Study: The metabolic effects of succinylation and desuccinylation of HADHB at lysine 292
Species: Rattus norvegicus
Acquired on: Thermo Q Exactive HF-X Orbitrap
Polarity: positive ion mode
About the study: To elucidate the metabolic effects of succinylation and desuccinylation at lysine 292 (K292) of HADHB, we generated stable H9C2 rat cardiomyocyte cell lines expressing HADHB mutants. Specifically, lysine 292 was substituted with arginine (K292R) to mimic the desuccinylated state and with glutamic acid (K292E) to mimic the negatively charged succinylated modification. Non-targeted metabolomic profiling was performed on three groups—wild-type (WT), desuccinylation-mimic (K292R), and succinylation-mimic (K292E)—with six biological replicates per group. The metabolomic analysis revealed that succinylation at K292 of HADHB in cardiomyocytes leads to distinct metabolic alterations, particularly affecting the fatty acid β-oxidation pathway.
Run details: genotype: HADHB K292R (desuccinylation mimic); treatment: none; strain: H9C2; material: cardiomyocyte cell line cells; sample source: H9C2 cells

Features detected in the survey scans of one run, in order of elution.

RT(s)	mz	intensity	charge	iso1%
401	228.269	4.4e6	-	-
401	387.290	4.1e6	-	-
401	346.332	3.7e6	-	-
401	175.889	1.7e6	-	-
402	356.352	4.5e6	-	-
402	286.311	4.1e6	-	-
402	755.538	3.2e6	-	-
402	510.391	2.9e6	-	-
402	199.148	2.7e6	-	-
402	84.511	2.2e6	-	-
402	333.263	9.8e6	1	28
402	482.368	3.2e6	-	-
402	311.220	2.3e6	-	-
403	270.315	8.6e6	-	-
403	101.093	7.0e6	-	-
403	289.238	5.3e6	-	-
403	233.154	5.1e6	-	-
403	373.298	2.5e6	-	-
404	425.342	7.6e6	-	-
404	306.264	5.7e6	-	-
404	355.245	4.0e6	-	-
404	387.213	3.0e6	-	-
404	395.321	2.2e6	-	-
405	393.286	8.4e6	-	-
405	327.215	4.2e6	-	-
405	323.265	2.6e6	-	-
405	299.218	6.6e6	-	-
406	558.425	8.5e6	-	-
406	731.535	7.6e6	-	-
406	475.324	5.1e6	-	-
406	195.123	4.9e6	-	-
406	928.877	4.8e6	-	-
406	929.881	4.7e6	-	-
406	377.290	4.1e6	-	-
406	332.222	2.7e6	-	-
407	701.555	8.9e6	-	-
407	209.139	5.8e6	-	-
407	447.270	5.7e6	-	-
407	927.875	3.7e6	-	-
407	504.306	3.7e6	-	-
407	410.344	3.0e6	-	-
407	131.629	2.6e6	-	-
407	760.669	2.4e6	-	-
407	122.097	2.1e6	-	-
407	131.634	2.0e6	-	-
407	95.577	2.0e6	-	-
408	522.504	4.1e6	-	-
408	548.509	3.5e6	-	-
408	307.247	2.2e6	-	-
408	91.055	1.7e6	-	-
408	898.697	5.4e6	-	-
408	738.541	2.6e6	-	-
408	163.075	2.4e6	-	-
408	123.055	2.1e6	-	-
409	518.324	5.0e6	-	-
409	525.375	3.9e6	-	-
409	81.505	1.9e6	-	-
409	140.011	1.7e6	-	-
410	219.175	4.2e6	-	-
410	296.259	2.4e6	-	-
410	124.082	2.4e6	-	-
410	98.985	2.1e6	-	-
411	407.386	5.0e6	-	-
411	705.530	3.7e6	-	-
411	753.558	3.4e6	-	-
411	149.096	2.8e6	-	-
411	797.590	2.5e6	-	-
411	279.232	2.2e6	-	-
411	223.064	2.2e6	-	-
411	343.286	1.9e6	-	-
411	84.395	1.7e6	-	-
411	740.516	1.3e6	-	-
411	744.551	6.7e6	1	48
411	754.532	6.6e6	-	-
411	296.186	6.4e6	1	19
411	781.559	5.8e6	-	-
411	271.226	4.4e6	-	-
411	777.566	3.5e6	-	-
411	676.540	2.4e6	-	-
411	833.585	2.4e6	-	-
411	183.134	1.7e6	-	-
411	84.511	1.7e6	-	-
411	722.570	1.6e6	-	-
411	175.890	1.4e6	-	-
412	729.585	7.3e6	1	27
412	794.611	7.2e6	-	-
412	719.598	3.7e6	-	-
412	124.087	3.4e6	-	-
412	764.558	2.9e6	-	-
412	252.052	2.7e6	-	-
412	136.022	1.6e6	-	-
412	132.102	1.5e6	-	-
412	84.622	1.1e6	-	-
412	78.400	9.6e5	-	-
413	309.205	8.5e6	-	-
413	371.239	7.8e6	1	24
413	768.579	7.5e6	1	49
413	305.233	6.4e6	-	-
413	433.178	6.0e6	-	-
413	346.222	5.2e6	-	-
413	788.613	4.5e6	-	-
413	84.508	3.0e6	-	-
413	719.535	2.8e6	-	-
413	327.215	2.7e6	-	-
413	775.545	2.6e6	-	-
413	818.598	2.3e6	-	-
413	679.506	1.8e6	-	-
413	715.574	1.7e6	-	-
413	84.619	1.6e6	-	-
413	190.141	1.2e6	-	-
413	78.397	1.2e6	-	-
413	82.951	1.1e6	-	-
413	78.505	1.1e6	-	-
414	322.258	9.1e6	1	26
414	161.096	8.3e6	1	12
414	242.284	7.3e6	-	-
414	204.139	6.7e6	1	18
414	804.551	2.1e6	-	-
414	101.071	1.2e6	-	-
414	120.102	1.2e6	-	-
414	391.285	7.1e6	1	29
414	691.558	2.3e6	-	-
414	729.521	1.6e6	-	-
414	295.227	1.6e6	-	-
414	830.570	1.4e6	-	-
414	130.065	1.2e6	-	-
414	84.398	1.1e6	-	-
415	312.326	8.5e6	1	22
415	452.322	2.7e6	-	-
415	740.527	1.9e6	-	-
415	431.239	1.6e6	-	-
415	663.453	1.4e6	-	-
415	759.657	1.2e6	-	-
415	87.398	1.1e6	-	-
415	86.953	1.0e6	-	-
416	793.600	5.6e6	-	-
416	530.323	5.2e6	-	-
416	796.588	3.9e6	-	-
416	692.515	3.6e6	1	47
416	790.566	3.4e6	1	57
416	763.595	3.1e6	-	-
416	778.568	2.0e6	-	-
416	816.591	1.8e6	-	-
416	87.174	1.3e6	-	-
416	89.841	1.2e6	-	-
417	549.337	9.7e6	-	-
417	482.358	6.8e6	-	-
417	795.611	3.1e6	-	-
418	89.060	9.4e6	-	-
418	229.217	7.4e6	-	-
418	506.319	5.8e6	-	-
419	83.821	8.7e6	-	-
419	177.112	7.6e6	-	-
419	94.824	6.4e6	-	-
419	100.320	4.9e6	-	-
419	99.332	4.6e6	-	-
419	355.314	4.2e6	-	-
419	353.282	4.1e6	-	-
420	110.092	7.3e6	-	-
420	414.356	3.9e6	-	-
420	110.087	9.2e6	-	-
420	94.828	4.8e6	-	-
420	402.259	4.1e6	-	-
420	273.242	3.6e6	-	-
421	88.078	8.1e6	-	-
421	283.175	5.9e6	-	-
421	88.327	2.7e6	-	-
422	379.250	5.4e6	-	-
422	99.335	4.0e6	-	-
422	110.338	3.0e6	-	-
423	375.235	5.9e6	-	-
423	381.340	5.5e6	-	-
424	280.249	4.2e6	-	-
424	94.066	3.1e6	-	-
425	426.341	3.6e6	-	-
425	620.584	3.0e6	-	-
425	717.581	1.8e6	-	-
426	102.092	3.4e6	-	-
426	98.072	1.5e6	-	-
426	749.532	2.6e6	-	-
426	690.544	2.5e6	-	-
426	752.559	2.4e6	-	-
427	351.322	4.5e6	-	-
427	792.585	3.5e6	1	66
427	768.590	3.4e6	-	-
427	780.554	3.3e6	-	-
427	744.557	2.0e6	-	-
427	732.630	1.8e6	-	-
428	807.573	3.0e6	-	-
428	812.610	1.5e6	-	-
428	129.139	1.4e6	-	-
429	86.097	5.3e6	-	-
429	754.536	2.4e6	-	-
429	764.558	1.7e6	-	-
429	105.111	8.2e6	-	-
429	349.295	3.6e6	-	-
429	948.715	2.2e6	-	-
430	417.378	1.5e6	-	-
431	722.508	9.6e6	-	-
431	607.382	7.3e6	-	-
431	651.410	3.2e6	-	-
431	570.459	2.1e6	-	-
431	699.404	2.1e6	-	-
431	322.296	1.8e6	-	-
432	431.277	7.4e6	-	-
432	481.374	5.6e6	-	-
432	520.332	5.5e6	-	-
432	482.405	5.0e6	1	39
432	526.432	4.6e6	-	-
432	342.337	3.2e6	1	35
432	683.430	3.1e6	1	47
432	438.378	2.5e6	-	-
432	113.591	2.3e6	-	-
432	124.597	2.2e6	-	-
432	113.595	1.6e6	-	-
432	124.602	1.4e6	-	-
432	102.585	1.1e6	-	-
432	639.407	7.5e6	1	44
432	611.354	7.3e6	1	38
432	655.382	4.4e6	1	46
432	419.277	3.6e6	-	-
432	529.375	2.8e6	-	-
432	371.277	2.5e6	-	-
432	435.251	1.9e6	-	-
432	118.065	1.7e6	-	-
432	368.353	1.5e6	-	-
432	370.296	1.4e6	-	-
432	904.683	1.4e6	-	-
432	350.297	9.1e5	-	-
433	567.328	8.6e6	1	28
433	523.300	7.1e6	1	26
433	441.324	6.1e6	1	29
433	479.278	5.8e6	-	-
433	485.346	4.3e6	-	-
433	397.295	2.4e6	-	-
433	574.431	2.1e6	-	-
433	121.065	1.4e6	-	-
433	315.179	1.1e6	-	-
433	271.154	8.7e5	-	-
435	124.087	5.3e6	-	-
435	486.387	2.6e6	-	-
435	530.408	1.7e6	-	-
435	588.386	1.4e6	-	-
435	593.367	1.2e6	-	-
435	147.121	9.0e5	-	-
435	445.352	7.9e5	-	-
435	283.175	7.6e5	-	-
435	94.824	6.6e5	-	-
435	293.258	6.5e5	-	-
435	94.827	6.1e5	-	-
435	310.286	6.0e5	-	-
435	459.356	3.6e6	-	-
435	335.232	9.8e5	-	-
435	337.314	9.8e5	-	-
435	440.429	9.8e5	-	-
435	284.294	6.7e5	-	-
435	89.314	6.5e5	-	-
436	419.262	1.8e6	-	-
436	504.383	9.3e5	-	-
436	773.590	7.2e5	-	-
437	620.584	7.2e5	-	-
438	806.564	1.8e6	-	-
438	750.536	1.4e6	-	-
438	731.535	6.4e5	-	-
438	174.149	5.9e5	-	-
438	796.587	7.0e5	-	-
438	721.560	6.3e5	-	-
439	766.576	1.4e6	1	44
439	394.319	1.3e6	-	-
439	104.115	1.1e6	-	-
439	792.591	9.7e5	1	57
439	725.539	8.9e5	-	-
439	648.467	7.1e5	-	-
440	776.568	4.4e6	1	35
440	124.087	3.4e6	-	-
440	820.601	1.8e6	1	49
440	560.414	1.8e6	-	-
440	516.391	1.7e6	-	-
440	604.443	1.2e6	-	-
440	486.380	1.2e6	-	-
440	428.374	9.5e5	-	-
440	797.506	9.4e5	-	-
440	744.554	7.2e5	-	-
440	755.538	6.3e5	-	-
440	788.611	6.2e5	-	-
441	693.475	3.7e6	1	37
441	709.449	3.0e6	1	43
441	737.498	2.0e6	-	-
441	472.364	1.8e6	-	-
441	753.480	1.7e6	-	-
441	768.591	7.0e5	-	-
441	701.553	5.9e5	-	-
441	649.452	7.0e6	1	42
441	665.421	3.9e6	1	42
441	672.525	6.0e5	-	-
442	621.399	7.2e6	1	36
442	570.460	1.3e6	-	-
442	628.501	1.2e6	1	36
443	540.449	5.2e6	1	31
443	584.477	2.4e6	1	39
443	128.101	1.4e6	-	-
443	539.419	9.9e5	-	-
443	128.106	9.6e5	-	-
443	139.107	8.9e5	-	-
444	495.387	3.4e6	-	-
444	526.430	2.4e6	1	35
444	117.094	9.2e5	-	-
444	117.099	6.3e5	-	-
444	336.311	5.3e6	1	23
444	319.284	4.7e6	1	21
444	341.265	3.5e6	1	19
444	357.239	1.9e6	-	-
445	401.264	8.8e6	1	22
445	451.365	8.0e6	1	22
445	452.396	6.6e6	1	28
445	496.420	6.0e6	1	27
445	408.368	3.9e6	1	29
445	438.378	3.1e6	1	27
445	364.341	6.4e5	-	-
446	394.352	1.7e6	-	-
446	106.088	6.6e5	-	-
447	503.354	1.8e6	1	32
447	414.320	9.4e5	-	-
447	431.393	7.9e5	-	-
447	498.401	7.4e6	1	28
447	410.346	4.4e6	-	-
447	542.424	3.4e6	-	-
447	459.325	3.2e6	1	32
447	415.302	1.9e6	-	-
447	104.115	8.1e5	-	-
448	454.375	8.4e6	1	29
448	124.087	3.1e6	-	-
448	431.277	6.8e5	-	-
449	732.556	8.5e6	-	-
449	401.290	1.3e6	-	-
450	750.547	8.6e5	-	-
451	834.607	1.7e6	1	37
451	104.115	8.2e5	-	-
452	124.087	8.9e6	-	-
452	746.568	8.9e6	1	43
452	790.590	3.6e6	1	46
452	767.494	2.0e6	1	27
452	811.517	1.0e6	1	35
452	112.896	7.1e5	-	-
453	723.467	2.9e6	1	36
453	751.517	2.2e6	1	44
453	708.495	1.6e6	-	-
453	104.099	6.0e5	-	-
454	679.440	4.2e6	1	37
454	686.540	6.7e5	-	-
454	635.416	7.4e6	1	35
454	642.517	1.5e6	1	35
455	598.490	3.5e6	1	25
455	584.474	1.6e6	1	41
455	628.502	8.8e5	-	-
455	142.610	7.0e5	-	-
455	553.432	6.6e5	-	-
456	509.405	1.9e6	-	-
456	131.604	8.3e5	-	-
457	554.466	3.6e6	-	-
457	540.449	2.5e6	1	38
458	503.335	4.7e6	1	31
458	510.436	2.9e6	1	29
459	561.398	4.7e6	1	33
459	83.061	4.3e6	-	-
459	496.419	3.2e6	1	30
459	465.379	2.1e6	1	26
459	605.426	1.8e6	1	38
460	517.369	9.0e6	1	31
460	533.344	3.2e6	1	29
460	429.318	9.5e6	1	24
460	438.378	9.2e6	1	23
460	380.337	9.2e6	1	23
460	443.336	6.4e6	1	26
460	363.309	5.7e6	1	23
460	385.294	5.4e6	1	21
460	407.338	3.7e6	1	23
460	489.318	3.7e6	1	24
460	452.396	2.9e6	1	27
460	401.263	2.2e6	-	-
460	408.368	2.1e6	1	26
460	421.351	1.7e6	1	28
460	459.307	1.5e6	1	20
460	451.364	1.4e6	-	-
460	466.413	1.1e6	1	30
460	350.327	8.6e5	1	21
461	445.289	3.2e6	1	24
461	355.282	1.0e6	1	26
461	333.299	9.2e5	1	21
462	445.407	2.2e6	1	24
465	703.576	3.2e6	-	-
465	735.567	7.6e5	-	-
465	747.576	7.6e5	-	-
465	892.653	6.9e5	1	45
466	848.629	1.8e6	1	42
466	809.570	1.1e6	-	-
466	825.531	8.7e5	1	53
466	500.342	6.8e5	-	-
466	804.602	4.0e6	1	45
467	765.535	2.7e6	1	34
